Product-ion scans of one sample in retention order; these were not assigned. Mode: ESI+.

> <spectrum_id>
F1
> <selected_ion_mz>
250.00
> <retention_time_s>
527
53.0389;24
59.0494;100
59.0606;76
65.0387;34
77.0409;30
79.0590;22
89.0446;21
89.0658;46
91.0594;48
95.0535;25
103.0777;47
105.0460;16
115.0542;48
128.0620;27
132.0444;17
138.1278;15
216.1019;29
230.1175;18

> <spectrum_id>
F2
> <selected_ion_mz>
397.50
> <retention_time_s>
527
53.0389;5
55.0546;7
59.0606;100
67.0544;7
70.0652;5
79.0591;12
80.0544;6
81.0773;6
86.0418;6
89.0658;5
91.0594;19
93.0742;5
95.0535;7
102.1301;9
103.0566;6
105.0712;7
115.0543;10
128.0621;5

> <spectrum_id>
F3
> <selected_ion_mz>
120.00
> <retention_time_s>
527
50.0155;39
51.0233;37
53.0389;37
55.0545;69
60.0446;54
65.0387;47
67.0544;53
69.0700;50
79.0590;62
80.0543;32
81.0772;37
91.0594;100
95.0535;40
95.0772;29
96.0487;60
96.0725;31
105.0460;30
110.0601;82

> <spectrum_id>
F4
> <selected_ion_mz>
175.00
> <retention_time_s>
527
51.0233;37
53.0389;39
63.0231;33
65.0387;64
79.0590;40
80.0543;100
81.0772;35
89.0446;40
91.0594;76
93.0741;36
95.0534;50
99.0474;48
105.0711;49
109.1012;34
115.0542;50
134.0964;54
146.0601;36
147.0441;50

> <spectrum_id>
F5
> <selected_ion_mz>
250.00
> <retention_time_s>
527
53.0389;16
59.0494;100
59.0606;55
65.0387;24
77.0409;21
79.0591;18
89.0447;17
89.0658;49
91.0594;38
95.0535;20
103.0777;48
105.0460;12
115.0543;36
128.0621;20
132.0444;13
138.1278;12
216.1020;23
230.1176;15

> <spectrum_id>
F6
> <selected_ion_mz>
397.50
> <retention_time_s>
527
53.0389;5
55.0546;6
59.0606;100
67.0544;7
70.0652;5
79.0591;11
80.0543;5
81.0773;6
86.0417;5
89.0658;6
91.0594;16
93.0742;5
95.0535;7
102.1301;12
103.0566;5
105.0712;7
115.0543;9
128.0621;5

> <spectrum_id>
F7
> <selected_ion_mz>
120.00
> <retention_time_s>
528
50.0155;37
51.0233;42
53.0389;42
55.0545;76
60.0446;62
65.0387;49
67.0544;57
69.0700;58
79.0590;69
80.0543;33
81.0773;44
91.0594;100
95.0535;42
95.0773;32
96.0487;62
96.0725;37
105.0460;33
110.0601;92

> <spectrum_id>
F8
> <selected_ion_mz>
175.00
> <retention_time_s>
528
51.0233;39
53.0389;43
63.0231;34
65.0387;61
77.0409;32
79.0590;38
80.0543;100
81.0773;32
89.0447;38
91.0594;71
93.0741;36
95.0535;44
99.0474;41
105.0711;47
109.1012;31
115.0543;43
134.0964;43
147.0441;36

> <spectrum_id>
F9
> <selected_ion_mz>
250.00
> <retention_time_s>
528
53.0389;12
59.0494;100
59.0606;46
65.0387;19
77.0409;15
79.0590;12
89.0446;13
89.0658;46
91.0594;27
95.0535;14
100.1155;12
103.0777;49
105.0460;9
115.0542;26
128.0620;15
138.1278;9
216.1020;16
230.1176;11

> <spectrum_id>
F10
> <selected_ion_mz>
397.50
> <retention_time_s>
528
53.0389;5
55.0546;6
59.0606;100
65.0388;6
67.0544;7
70.0652;5
79.0591;12
80.0544;6
81.0773;6
86.0418;6
89.0658;6
91.0595;18
95.0535;7
102.1301;15
103.0566;6
105.0712;7
115.0543;9
128.0621;5

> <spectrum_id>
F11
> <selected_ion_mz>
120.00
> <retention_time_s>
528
50.0155;37
51.0233;34
53.0389;44
55.0546;73
60.0446;63
65.0387;54
67.0544;58
69.0700;59
79.0590;64
80.0543;35
81.0773;38
91.0594;100
95.0535;40
96.0488;65
96.0726;32
105.0460;30
105.0711;29
110.0601;89

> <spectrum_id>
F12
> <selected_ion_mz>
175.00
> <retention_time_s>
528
51.0233;35
53.0389;40
63.0231;32
65.0387;56
67.0544;30
79.0590;38
80.0543;100
81.0773;32
89.0446;37
91.0594;64
93.0741;33
95.0535;45
99.0474;35
105.0711;51
109.1012;32
115.0542;41
134.0964;40
146.0601;31

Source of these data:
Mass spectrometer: Q Exactive HF-X
Study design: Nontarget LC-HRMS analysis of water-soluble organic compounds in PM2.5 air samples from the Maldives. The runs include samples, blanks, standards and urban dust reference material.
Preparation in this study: PM2.5 filters extracted with water for WSOC; UHPLC Q Exactive HF-X Orbitrap, positive ESI, data-independent acquisition (DIA).
Sample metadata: run type: standard; material: urban dust reference material; extract: water (water-soluble organic compounds)
Project: MCOH LC-Orbitrap HRMS ESI+ WSOC Dataset
Keywords: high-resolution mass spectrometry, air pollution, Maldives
